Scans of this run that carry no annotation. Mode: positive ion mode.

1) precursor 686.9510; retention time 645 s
<pre>
133.0846 = 7.6
144.0741 = 13.0
166.0866 = 11.6
177.1106 = 7.4
686.9513 = 100.0
</pre>

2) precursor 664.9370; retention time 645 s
<pre>
133.0860 = 7.1
144.0774 = 4.9
166.0908 = 3.8
177.1102 = 6.8
377.2149 = 5.1
664.9366 = 100.0
</pre>

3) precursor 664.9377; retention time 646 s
<pre>
133.0848 = 6.3
144.0768 = 5.5
166.0903 = 6.5
177.1128 = 9.6
221.1416 = 4.3
664.9371 = 100.0
</pre>

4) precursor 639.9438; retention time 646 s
<pre>
133.0866 = 100.0
144.0764 = 50.6
166.0887 = 50.3
177.1163 = 46.6
188.1040 = 43.5
221.1407 = 37.3
333.1903 = 37.0
377.2145 = 54.6
</pre>

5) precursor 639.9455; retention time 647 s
<pre>
131.0680 = 37.5
133.0868 = 71.4
144.0772 = 63.2
166.0891 = 73.4
177.1114 = 100.0
188.1010 = 40.4
221.1387 = 41.7
265.1617 = 32.2
333.1827 = 33.0
377.2163 = 43.8
</pre>

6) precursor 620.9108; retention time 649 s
<pre>
133.0844 = 10.3
144.0764 = 5.3
166.0908 = 6.0
175.0988 = 4.3
177.1146 = 10.2
221.1368 = 3.7
333.1906 = 3.9
377.2158 = 6.2
421.2399 = 5.7
620.9114 = 100.0
</pre>

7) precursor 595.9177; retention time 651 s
<pre>
133.0878 = 100.0
144.0772 = 90.6
177.1140 = 59.8
188.1066 = 30.3
221.1398 = 35.8
331.1725 = 26.9
377.2135 = 28.3
378.2154 = 28.8
543.3776 = 27.6
569.3208 = 31.7
</pre>

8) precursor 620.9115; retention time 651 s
<pre>
133.0832 = 6.7
144.0727 = 10.3
166.0922 = 6.6
221.1327 = 6.3
333.1894 = 8.1
620.9081 = 100.0
</pre>

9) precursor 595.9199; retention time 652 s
<pre>
102.0667 = 31.3
133.0876 = 100.0
144.0768 = 70.2
166.0895 = 34.7
177.1130 = 87.9
221.1380 = 37.5
377.2159 = 38.5
419.2437 = 28.5
421.2434 = 36.6
525.2868 = 29.4
</pre>

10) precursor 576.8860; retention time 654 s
<pre>
133.0878 = 8.4
144.0773 = 8.1
188.1051 = 6.3
377.2184 = 6.8
576.8867 = 100.0
</pre>

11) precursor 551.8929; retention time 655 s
<pre>
133.0850 = 71.8
144.0771 = 64.0
166.0914 = 100.0
177.1117 = 75.9
199.0985 = 35.5
221.1380 = 36.0
333.1847 = 33.9
421.2466 = 34.7
525.2863 = 36.3
</pre>

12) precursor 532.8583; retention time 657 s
<pre>
133.0818 = 9.1
144.0787 = 17.3
166.0895 = 7.3
188.1039 = 7.4
482.2631 = 8.4
525.2880 = 10.7
532.8580 = 100.0
</pre>

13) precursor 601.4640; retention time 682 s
<pre>
601.4635 = 100.0
</pre>

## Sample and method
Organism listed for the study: Homo sapiens
Acquired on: maXis
Material: child mattress dust
Health: no asthma
Data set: Mattress Dust
Tags: asthma
